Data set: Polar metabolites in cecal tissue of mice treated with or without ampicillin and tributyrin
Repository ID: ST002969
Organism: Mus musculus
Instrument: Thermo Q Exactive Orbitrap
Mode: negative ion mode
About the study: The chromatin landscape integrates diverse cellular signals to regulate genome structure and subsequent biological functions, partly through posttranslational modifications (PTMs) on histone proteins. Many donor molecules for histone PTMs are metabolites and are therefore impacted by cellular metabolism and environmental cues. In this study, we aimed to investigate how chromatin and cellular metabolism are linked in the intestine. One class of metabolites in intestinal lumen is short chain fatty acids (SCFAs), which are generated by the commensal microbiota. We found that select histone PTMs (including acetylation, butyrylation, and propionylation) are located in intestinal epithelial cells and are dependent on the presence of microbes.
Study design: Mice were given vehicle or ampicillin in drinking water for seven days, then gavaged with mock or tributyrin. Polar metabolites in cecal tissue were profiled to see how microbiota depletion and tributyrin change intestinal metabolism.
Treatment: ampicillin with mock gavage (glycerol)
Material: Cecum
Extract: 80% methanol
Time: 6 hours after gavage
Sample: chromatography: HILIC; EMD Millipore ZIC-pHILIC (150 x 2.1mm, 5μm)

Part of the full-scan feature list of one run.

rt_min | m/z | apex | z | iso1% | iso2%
29.28 | 65.998 | 1.4e5 | - | - | -
29.28 | 92.026 | 1.1e5 | - | - | -
29.28 | 91.030 | 9.4e4 | - | - | -
29.28 | 65.014 | 8.9e4 | - | - | -
29.28 | 68.014 | 8.7e4 | - | - | -
29.28 | 121.052 | 8.2e4 | - | - | -
29.28 | 150.067 | 7.0e4 | - | - | -
29.28 | 123.056 | 6.6e4 | - | - | -
29.28 | 130.041 | 5.9e4 | - | - | -
29.28 | 118.041 | 5.5e4 | - | - | -
29.28 | 124.052 | 5.3e4 | - | - | -
29.28 | 96.057 | 4.8e4 | - | - | -
29.32 | 114.936 | 7.3e4 | - | - | -
29.35 | 73.001 | 1.7e5 | - | - | -
29.38 | 60.978 | 1.6e5 | - | - | -
29.45 | 111.009 | 4.9e4 | - | - | -
29.51 | 91.022 | 5.9e4 | - | - | -
29.58 | 114.936 | 1.0e5 | - | - | -
29.58 | 65.998 | 9.5e4 | - | - | -
29.61 | 145.052 | 9.7e4 | - | - | -
29.61 | 65.014 | 9.4e4 | - | - | -
29.61 | 91.030 | 9.0e4 | - | - | -
29.61 | 85.030 | 7.3e4 | - | - | -
29.61 | 133.052 | 5.9e4 | - | - | -
29.61 | 66.010 | 4.8e4 | - | - | -
29.68 | 73.001 | 1.6e5 | - | - | -
29.68 | 60.979 | 1.0e5 | - | - | -
29.71 | 61.008 | 1.6e5 | - | - | -
29.78 | 114.936 | 1.1e5 | - | - | -
29.87 | 60.977 | 1.6e5 | - | - | -
29.91 | 61.008 | 1.3e5 | - | - | -
